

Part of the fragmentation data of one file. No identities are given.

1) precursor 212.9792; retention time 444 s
{168.9894, 100}
